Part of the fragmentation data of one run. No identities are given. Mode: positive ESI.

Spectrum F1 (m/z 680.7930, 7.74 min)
- TALL [above 30% of base peak]: 230.113
- MEDIUM [10-30%]: 70.065 261.007 337.223 680.791
- SHORT [below 10%]: 183.149 213.088 227.020 245.130 263.139 365.219 399.203

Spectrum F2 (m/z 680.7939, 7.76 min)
- TALL [above 30% of base peak]: 230.113 261.007
- MEDIUM [10-30%]: 70.065 337.224
- SHORT [below 10%]: 133.061 183.150 213.088 245.128 263.003 365.220 399.203

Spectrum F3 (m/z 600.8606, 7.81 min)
- TALL [above 30% of base peak]: 70.065 229.154 600.859
- MEDIUM [10-30%]: 110.071 127.086 155.081 230.158
- SHORT [below 10%]: 279.145 348.201

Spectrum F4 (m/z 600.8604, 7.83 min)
- TALL [above 30% of base peak]: 229.155 600.859
- MEDIUM [10-30%]: 70.066 110.072 155.081 348.203
- SHORT [below 10%]: 230.157 251.150 392.230

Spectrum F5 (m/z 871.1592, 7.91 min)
- TALL [above 30% of base peak]: 344.181 871.155
- MEDIUM [10-30%]: 227.102 583.323 653.361
- SHORT [below 10%]: 70.066 199.107 229.118 230.114 245.113 296.197 425.252 453.246

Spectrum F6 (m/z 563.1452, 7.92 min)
- TALL [above 30% of base peak]: 181.086 363.040 563.145
- MEDIUM [10-30%]: 232.097 300.029 531.119
- SHORT [below 10%]: 70.065 332.993 533.106

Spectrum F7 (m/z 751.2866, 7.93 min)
- TALL [above 30% of base peak]: 229.155 261.007 751.287
- MEDIUM [10-30%]: 70.065 199.024 227.019 230.158 491.288
- SHORT [below 10%]: 136.076 211.996

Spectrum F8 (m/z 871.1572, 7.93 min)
- TALL [above 30% of base peak]: 344.181 871.157
- MEDIUM [10-30%]: 199.107 227.102 340.161 583.324 653.363
- SHORT [below 10%]: 70.065 86.096 169.133 229.118 245.119 296.197 425.251 453.245 455.264 472.292 635.350 843.485

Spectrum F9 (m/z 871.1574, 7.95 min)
- TALL [above 30% of base peak]: 344.181 871.156
- MEDIUM [10-30%]: 227.103 453.246 583.325 653.361
- SHORT [below 10%]: 70.065 101.071 199.107 229.118 230.114 247.128 342.182 425.248 455.266 472.239 537.304 638.352 843.487

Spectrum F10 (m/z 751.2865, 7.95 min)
- TALL [above 30% of base peak]: 229.155 261.007 751.285
- MEDIUM [10-30%]: 70.066 199.025 227.020
- SHORT [below 10%]: 136.076 211.996 491.287 523.138

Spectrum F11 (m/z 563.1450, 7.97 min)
- TALL [above 30% of base peak]: 181.086 363.040 563.144
- MEDIUM [10-30%]: 232.097 300.029 531.120
- SHORT [below 10%]: 182.089 201.078 315.038 332.994 348.017 533.102

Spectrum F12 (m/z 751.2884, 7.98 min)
- TALL [above 30% of base peak]: 229.155 261.007 751.286
- MEDIUM [10-30%]: 70.066 199.024
- SHORT [below 10%]: 136.076 215.138 230.158

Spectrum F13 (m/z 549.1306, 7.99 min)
- TALL [above 30% of base peak]: 549.128
- MEDIUM [10-30%]: 70.065 230.113 501.073
- SHORT [below 10%]: 183.149 291.144 469.098 473.079

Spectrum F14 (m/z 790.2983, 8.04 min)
- TALL [above 30% of base peak]: 229.154 790.296
- MEDIUM [10-30%]: 70.065 155.081 230.158 261.007
- SHORT [below 10%]: 183.150 302.149 530.299

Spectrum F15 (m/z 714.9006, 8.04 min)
- TALL [above 30% of base peak]: 229.155 383.230
- MEDIUM [10-30%]: 70.065 155.082 230.157 286.178 639.388 714.903
- SHORT [below 10%]: 127.087

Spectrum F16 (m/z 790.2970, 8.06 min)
- TALL [above 30% of base peak]: 229.155 790.296
- MEDIUM [10-30%]: 70.066 155.082 261.007
- SHORT [below 10%]: 199.025 227.020 245.128 302.150 530.298

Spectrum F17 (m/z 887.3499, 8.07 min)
- TALL [above 30% of base peak]: 229.155 261.007 383.229 887.351
- MEDIUM [10-30%]: 70.065 217.134 245.129 286.177 330.065
- SHORT [below 10%]: 155.082 344.185 530.297

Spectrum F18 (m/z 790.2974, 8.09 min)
- TALL [above 30% of base peak]: 229.155 261.007 790.296
- MEDIUM [10-30%]: 70.065 155.082
- SHORT [below 10%]: 199.025 227.019 284.140 302.151 530.297

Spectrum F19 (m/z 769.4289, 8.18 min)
- TALL [above 30% of base peak]: 245.113
- MEDIUM [10-30%]: 70.065 710.423
- SHORT [below 10%]: 120.081 183.149 199.108 211.144 229.154 344.182

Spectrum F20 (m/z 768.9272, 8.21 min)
- TALL [above 30% of base peak]: 245.113 768.924
- MEDIUM [10-30%]: 70.065 710.422
- SHORT [below 10%]: 183.150 211.144 229.154 344.182 583.327

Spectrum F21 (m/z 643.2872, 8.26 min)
- TALL [above 30% of base peak]: 245.113 261.007
- MEDIUM [10-30%]: 70.065 246.117 643.285
- SHORT [below 10%]: 101.071 120.081 199.025 227.019 229.156 263.002 342.181 455.265 583.325

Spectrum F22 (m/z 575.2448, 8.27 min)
- TALL [above 30% of base peak]: 229.155 261.007
- MEDIUM [10-30%]: 70.065 199.024 217.133 245.127 263.003 383.228 575.244
- SHORT [below 10%]: 116.071 155.081

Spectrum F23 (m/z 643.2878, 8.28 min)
- TALL [above 30% of base peak]: 245.113 261.007
- MEDIUM [10-30%]: 70.065 246.116 643.286
- SHORT [below 10%]: 86.096 199.024 227.019 342.180 455.265 583.327

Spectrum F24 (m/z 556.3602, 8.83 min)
- TALL [above 30% of base peak]: 88.076 105.102 556.359
- SHORT [below 10%]: 157.097 360.195

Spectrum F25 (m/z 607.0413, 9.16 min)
- TALL [above 30% of base peak]: 282.989 315.015
- SHORT [below 10%]: 89.107 158.128 229.156

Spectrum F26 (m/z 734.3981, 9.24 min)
- TALL [above 30% of base peak]: 128.070 139.050 145.097 734.394
- MEDIUM [10-30%]: 70.029 214.118
- SHORT [below 10%]: 82.065 147.112 330.241 348.253

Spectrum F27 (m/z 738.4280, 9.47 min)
- TALL [above 30% of base peak]: 199.108 216.134 218.150 229.155 268.129 270.145 736.412 738.427
- MEDIUM [10-30%]: 139.051 337.152
- SHORT [below 10%]: 70.065 110.096 129.102 197.092 200.139 301.130

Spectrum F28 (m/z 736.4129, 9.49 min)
- TALL [above 30% of base peak]: 199.107 216.133 268.129 736.411
- MEDIUM [10-30%]: 139.050 197.092 270.144 337.150
- SHORT [below 10%]: 70.029 128.070 170.080 182.081 218.149 224.138 229.154 239.102

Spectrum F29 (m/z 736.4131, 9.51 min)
- TALL [above 30% of base peak]: 199.107 216.133 268.128 736.411
- MEDIUM [10-30%]: 197.091 337.149
- SHORT [below 10%]: 70.029 139.050 170.081 229.154

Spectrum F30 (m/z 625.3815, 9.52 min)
- TALL [above 30% of base peak]: 105.102 174.123 625.379
- SHORT [below 10%]: 139.050 156.113 226.118

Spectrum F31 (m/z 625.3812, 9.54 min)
- TALL [above 30% of base peak]: 105.102 174.124 625.379
- MEDIUM [10-30%]: 139.050
- SHORT [below 10%]: 226.117

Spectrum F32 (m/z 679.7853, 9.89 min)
- TALL [above 30% of base peak]: 230.113
- MEDIUM [10-30%]: 70.065 679.784
- SHORT [below 10%]: 133.061 183.149 213.086 330.065 337.224 493.129 521.123

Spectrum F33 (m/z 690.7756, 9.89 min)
- TALL [above 30% of base peak]: 493.128 690.775
- MEDIUM [10-30%]: 230.113
- SHORT [below 10%]: 70.065 358.060 682.764

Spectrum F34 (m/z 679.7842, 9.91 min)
- TALL [above 30% of base peak]: 230.113
- MEDIUM [10-30%]: 70.065 679.783
- SHORT [below 10%]: 183.149 213.087 330.065 337.223 493.129 521.123

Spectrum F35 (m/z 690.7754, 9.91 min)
- TALL [above 30% of base peak]: 690.774
- MEDIUM [10-30%]: 230.114 330.065 493.128
- SHORT [below 10%]: 70.066 394.060 562.224 682.264

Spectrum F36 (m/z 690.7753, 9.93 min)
- TALL [above 30% of base peak]: 690.775
- MEDIUM [10-30%]: 230.113 493.128
- SHORT [below 10%]: 70.065 633.753 682.263

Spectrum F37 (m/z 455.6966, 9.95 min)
- TALL [above 30% of base peak]: 70.065 244.129 330.064 443.149
- MEDIUM [10-30%]: 147.076 227.103 344.081
- SHORT [below 10%]: 130.050 358.060 455.696

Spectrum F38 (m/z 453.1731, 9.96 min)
- TALL [above 30% of base peak]: 70.065 244.129 330.064 453.173
- MEDIUM [10-30%]: 147.076 281.099 344.080 443.149
- SHORT [below 10%]: 84.044 227.102 358.061

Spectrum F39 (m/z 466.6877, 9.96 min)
- TALL [above 30% of base peak]: 330.065 466.687
- MEDIUM [10-30%]: 344.081 443.150
- SHORT [below 10%]: 70.065 244.129

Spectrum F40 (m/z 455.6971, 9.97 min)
- TALL [above 30% of base peak]: 70.065 244.129 330.065 443.149
- MEDIUM [10-30%]: 147.076 227.102
- SHORT [below 10%]: 130.050 344.080 358.060 455.697

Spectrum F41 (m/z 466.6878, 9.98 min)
- TALL [above 30% of base peak]: 330.065 466.687
- MEDIUM [10-30%]: 344.079 443.149
- SHORT [below 10%]: 70.065

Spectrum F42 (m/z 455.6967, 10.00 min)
- TALL [above 30% of base peak]: 70.065 244.129 330.065 443.149
- MEDIUM [10-30%]: 147.076 344.081
- SHORT [below 10%]: 227.103 358.060 455.697

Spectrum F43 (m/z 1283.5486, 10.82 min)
- TALL [above 30% of base peak]: 457.128 827.428 1283.551
- MEDIUM [10-30%]: 330.065 429.133 583.323 1039.445
- SHORT [below 10%]: 342.180 373.172 455.264 554.182 798.302 911.384

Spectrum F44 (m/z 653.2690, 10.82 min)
- TALL [above 30% of base peak]: 330.064 429.132 653.269
- MEDIUM [10-30%]: 358.059
- SHORT [below 10%]: 245.113 457.127

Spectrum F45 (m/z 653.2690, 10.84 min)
- TALL [above 30% of base peak]: 429.133 653.268
- MEDIUM [10-30%]: 330.064
- SHORT [below 10%]: 70.066 245.114 358.059 457.128

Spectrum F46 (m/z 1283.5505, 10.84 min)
- TALL [above 30% of base peak]: 827.429 1283.549
- MEDIUM [10-30%]: 330.064 429.133 457.127 583.324 1039.442
- SHORT [below 10%]: 342.179 455.265 911.385

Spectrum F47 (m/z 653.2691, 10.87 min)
- TALL [above 30% of base peak]: 429.132 653.267
- MEDIUM [10-30%]: 330.064
- SHORT [below 10%]: 131.118

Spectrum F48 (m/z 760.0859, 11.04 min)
- TALL [above 30% of base peak]: 760.085
- MEDIUM [10-30%]: 499.109 503.087 561.073 712.085
- SHORT [below 10%]: 466.129 483.078 618.095

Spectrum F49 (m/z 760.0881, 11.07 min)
- TALL [above 30% of base peak]: 760.088
- MEDIUM [10-30%]: 499.111 503.087 561.077 618.096
- SHORT [below 10%]: 466.128

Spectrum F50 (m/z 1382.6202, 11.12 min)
- TALL [above 30% of base peak]: 926.498 1382.620
- MEDIUM [10-30%]: 457.128 583.324 1039.445
- SHORT [below 10%]: 330.065 429.133 455.264 472.240 554.183 798.301 911.386

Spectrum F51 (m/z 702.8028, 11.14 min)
- TALL [above 30% of base peak]: 429.133 702.803
- MEDIUM [10-30%]: 330.064 457.129
- SHORT [below 10%]: 344.181 358.059 653.270

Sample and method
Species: Burkholderia cenocepacia
MS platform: impact II
Sample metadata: extract: solid-phase extraction; medium: LB; strain: J21315; time: 24 h
Data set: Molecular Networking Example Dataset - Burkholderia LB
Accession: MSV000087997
